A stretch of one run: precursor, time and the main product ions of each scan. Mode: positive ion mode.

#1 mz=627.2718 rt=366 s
High (above 50% of base peak)	624.0347
Mid (10-50%)	625.0362 627.2682
Low (below 10%)	541.0064 542.0062

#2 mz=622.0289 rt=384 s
High (above 50% of base peak)	622.0287
Mid (10-50%)	540.0055
Low (below 10%)	287.9469 289.9427 331.9531 351.9597 353.9548 393.9690 413.9763 415.9734 455.9861 457.9865 475.9938 477.9887 478.9863 541.0079 558.0159 559.0214

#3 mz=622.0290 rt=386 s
High (above 50% of base peak)	622.0287
Mid (10-50%)	540.0058
Low (below 10%)	287.9478 289.9417 290.9271 331.9549 351.9612 353.9570 393.9711 413.9761 415.9708 455.9868 457.9843 475.9920 477.9890 478.9886 541.0099 558.0165

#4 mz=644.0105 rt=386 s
High (above 50% of base peak)	149.0593
Mid (10-50%)	315.1234 334.0949
Low (below 10%)	105.0339 150.0599 337.1021 338.1100 493.1175

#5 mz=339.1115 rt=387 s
High (above 50% of base peak)	337.1044
Mid (10-50%)	105.0332 149.0586
Low (below 10%)	95.0489 150.0636 182.9728 194.9763 200.9832 212.9844 230.9928 239.0005 265.0122 283.0255 339.1081

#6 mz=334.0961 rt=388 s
High (above 50% of base peak)	105.0336 149.0592
Mid (10-50%)	150.0625 179.0016 197.0118 215.0222
Low (below 10%)	106.0371 160.9909 180.0045 184.0042 198.0159 201.0051 216.0259 233.0324 249.0434 267.0534 285.0640

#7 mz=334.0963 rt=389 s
High (above 50% of base peak)	105.0331 149.0594
Mid (10-50%)	150.0635 179.0015 197.0116 215.0218
Low (below 10%)	106.0368 160.9917 180.0022 184.0052 198.0119 202.0150 216.0260 223.0297 233.0333 249.0435 267.0541 285.0644

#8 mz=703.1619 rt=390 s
High (above 50% of base peak)	407.0563
Mid (10-50%)	389.0469 408.0602 409.0542
Low (below 10%)	149.0596 150.0627 179.0015 197.0135 215.0225 267.0528 285.0643 371.0824 390.0517 391.0434 392.0467 410.0580 411.0574 425.0692

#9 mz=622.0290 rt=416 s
High (above 50% of base peak)	622.0289
Mid (10-50%)	540.0060
Low (below 10%)	287.9485 289.9411 331.9518 351.9609 353.9553 393.9698 395.9666 413.9766 415.9726 455.9867 457.9831 475.9940 477.9897 478.9882 541.0090 558.0157

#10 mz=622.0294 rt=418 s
High (above 50% of base peak)	622.0290
Mid (10-50%)	540.0061
Low (below 10%)	289.9435 331.9513 351.9605 353.9548 393.9709 395.9663 413.9764 415.9721 455.9868 457.9822 475.9944 477.9891 478.9847 541.0097 558.0177 559.0193

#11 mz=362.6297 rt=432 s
High (above 50% of base peak)	105.0334 163.0748
Mid (10-50%)	106.0367 179.0013 197.0119 215.0231
Low (below 10%)	95.0514 160.9908 164.0779 165.9971 180.0072 216.0261 237.0432 243.0994 277.0749 319.0458 341.0675 359.0800

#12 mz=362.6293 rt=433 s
High (above 50% of base peak)	105.0332 163.0749
Mid (10-50%)	164.0783 179.0008 197.0134 215.0240
Low (below 10%)	95.0486 106.0355 160.9903 184.0077 198.0153 216.0244 243.0992 319.0514

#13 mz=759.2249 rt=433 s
High (above 50% of base peak)	399.1117 435.0876
Mid (10-50%)	163.0747 381.1015 417.0786 436.0904 437.0867
Low (below 10%)	197.0109 215.0220 341.0760 359.0735 365.1351 382.1071 400.1114 418.0792 419.0737 421.2361 438.0914

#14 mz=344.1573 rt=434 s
High (above 50% of base peak)	105.0334 163.0748
Mid (10-50%)	164.0780
Low (below 10%)	106.0370 165.0821

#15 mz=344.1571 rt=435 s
High (above 50% of base peak)	105.0332 163.0750
Mid (10-50%)	164.0788
Low (below 10%)	106.0370

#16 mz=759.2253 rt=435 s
High (above 50% of base peak)	399.1106 435.0882
Mid (10-50%)	381.1013 400.1144 417.0775 421.2330 436.0909 437.0861
Low (below 10%)	163.0766 197.0121 215.0206 313.0492 319.0467 365.1348 418.0821 419.0756 422.2382 438.0895

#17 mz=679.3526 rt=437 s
High (above 50% of base peak)	365.1356
Mid (10-50%)	337.1030 337.2048 366.1399 679.3552
Low (below 10%)	243.0958 319.1921 338.1088 338.2061 355.2152 367.1411 399.1178

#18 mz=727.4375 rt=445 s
High (above 50% of base peak)	727.4343
Low (below 10%)	133.0850 177.1111 247.2064 407.2024 724.4245 724.9293

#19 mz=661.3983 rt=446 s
High (above 50% of base peak)	661.3972
Low (below 10%)	89.0596 121.0631 133.0837 247.2063 495.2567 658.3845 658.8897

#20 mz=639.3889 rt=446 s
High (above 50% of base peak)	639.3848
Low (below 10%)	89.0590 121.0649 133.0824 149.0923 221.1396 247.2052 365.1381 636.3717 636.8760 637.3700

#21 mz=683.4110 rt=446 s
High (above 50% of base peak)	683.4083
Low (below 10%)	133.0839 680.8889

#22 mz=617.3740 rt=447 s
High (above 50% of base peak)	540.0060 617.3686
Mid (10-50%)	413.9771 455.9870 475.9939 477.9900 558.0162
Low (below 10%)	289.9438 329.9604 331.9506 333.9429 351.9605 393.9696 395.9654 415.9729 457.9796 614.3572 614.8639

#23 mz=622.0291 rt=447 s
High (above 50% of base peak)	622.0291
Mid (10-50%)	540.0060
Low (below 10%)	287.9465 289.9435 290.9270 331.9537 333.9479 351.9605 393.9704 413.9765 415.9715 455.9873 457.9831 475.9929 477.9887 541.0065 558.0165 559.0182

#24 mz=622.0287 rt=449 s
High (above 50% of base peak)	622.0289
Mid (10-50%)	540.0054
Low (below 10%)	289.9422 290.9276 331.9530 351.9619 353.9563 393.9697 395.9659 413.9780 415.9731 455.9886 457.9826 475.9917 477.9883 478.9887 541.0090 558.0171

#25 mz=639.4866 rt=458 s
High (above 50% of base peak)	339.2197 357.2312 375.2416
Mid (10-50%)	321.2129 337.1027 340.2276 358.2363 639.4958
Low (below 10%)	338.1129 341.2137 371.2108 372.2138 373.2191 376.2462

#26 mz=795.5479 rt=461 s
High (above 50% of base peak)	795.5451
Low (below 10%)	606.5564 711.9241 729.9340 731.9323

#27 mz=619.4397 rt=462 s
High (above 50% of base peak)	540.0054 619.4395
Mid (10-50%)	331.9531 393.9708 413.9768 415.9717 455.9877 475.9940 477.9904 558.0167
Low (below 10%)	287.9489 289.9415 291.9366 329.9604 351.9588 353.9532 457.9836 541.0098

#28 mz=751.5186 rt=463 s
High (above 50% of base peak)	751.5198

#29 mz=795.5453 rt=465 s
High (above 50% of base peak)	795.5453
Low (below 10%)	607.5532 729.9388

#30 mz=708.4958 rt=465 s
High (above 50% of base peak)	707.4931
Mid (10-50%)	708.4964
Low (below 10%)	707.3441

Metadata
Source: Homo sapiens
Acquired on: maXis
Study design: Untargeted LC-MS/MS metabolomics of human fecal samples extracted with methanol.
Preparation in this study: Standard methanol extraction of feces; C18 reversed-phase UHPLC; Bruker maXis Impact Q-TOF, positive mode LC-MS/MS.
Method: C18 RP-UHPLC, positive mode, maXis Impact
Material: feces
Extract: methanol
Title: DDW fecal samples
